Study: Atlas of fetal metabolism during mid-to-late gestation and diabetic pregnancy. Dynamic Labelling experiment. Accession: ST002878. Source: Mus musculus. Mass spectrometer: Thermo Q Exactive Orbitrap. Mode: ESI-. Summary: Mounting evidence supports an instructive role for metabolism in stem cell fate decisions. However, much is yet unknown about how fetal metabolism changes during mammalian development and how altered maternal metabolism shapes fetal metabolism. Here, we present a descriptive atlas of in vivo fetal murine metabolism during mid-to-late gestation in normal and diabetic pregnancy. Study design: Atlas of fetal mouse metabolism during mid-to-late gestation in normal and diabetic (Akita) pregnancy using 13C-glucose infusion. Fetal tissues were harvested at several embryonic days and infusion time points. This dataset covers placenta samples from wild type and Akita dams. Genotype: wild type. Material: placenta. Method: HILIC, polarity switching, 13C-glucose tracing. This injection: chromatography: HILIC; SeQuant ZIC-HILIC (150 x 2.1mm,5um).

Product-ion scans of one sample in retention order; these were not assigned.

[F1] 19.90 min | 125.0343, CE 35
|MZ|Intensity|
|:---|:---|
|57.768|15|
|81.300|17|
|93.160|21|
|125.034|100|

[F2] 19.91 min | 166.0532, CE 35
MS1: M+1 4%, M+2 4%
|MZ|Intensity|
|:---|:---|
|79.956|34|
|80.964|3|
|166.053|100|

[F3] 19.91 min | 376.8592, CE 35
|MZ|Intensity|
|:---|:---|
|53.005|10|
|55.928|10|
|57.078|9|
|78.103|9|
|87.100|11|
|128.852|12|
|166.053|26|
|210.257|11|
|314.897|16|
|316.266|13|
|336.868|34|
|376.860|100|

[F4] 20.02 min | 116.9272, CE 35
|MZ|Intensity|
|:---|:---|
|73.028|2|
|99.924|21|
|116.927|100|

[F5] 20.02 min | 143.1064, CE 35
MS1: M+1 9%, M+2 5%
|MZ|Intensity|
|:---|:---|
|78.999|5|
|99.044|7|
|143.106|100|

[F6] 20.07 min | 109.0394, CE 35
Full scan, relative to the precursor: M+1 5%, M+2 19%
|MZ|Intensity|
|:---|:---|
|61.033|88|
|61.529|83|
|74.632|100|
|82.091|87|
|100.901|90|

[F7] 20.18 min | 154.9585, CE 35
|MZ|Intensity|
|:---|:---|
|76.968|1|
|136.936|1|
|136.948|1|
|136.990|1|
|154.958|100|

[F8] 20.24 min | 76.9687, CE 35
|MZ|Intensity|
|:---|:---|
|58.971|2|
|59.966|1|
|76.969|100|

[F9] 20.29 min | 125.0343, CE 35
|MZ|Intensity|
|:---|:---|
|97.028|33|
|100.979|30|
|125.034|100|

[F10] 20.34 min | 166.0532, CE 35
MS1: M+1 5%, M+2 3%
|MZ|Intensity|
|:---|:---|
|79.956|37|
|80.964|3|
|166.053|100|

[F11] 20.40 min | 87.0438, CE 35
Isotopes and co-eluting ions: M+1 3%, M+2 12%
|MZ|Intensity|
|:---|:---|
|50.731|89|
|60.247|98|
|61.198|93|
|70.904|100|
|71.623|91|
|82.965|99|

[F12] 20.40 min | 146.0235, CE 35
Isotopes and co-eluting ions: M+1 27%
|MZ|Intensity|
|:---|:---|
|52.736|49|
|57.232|43|
|85.028|85|
|87.007|100|
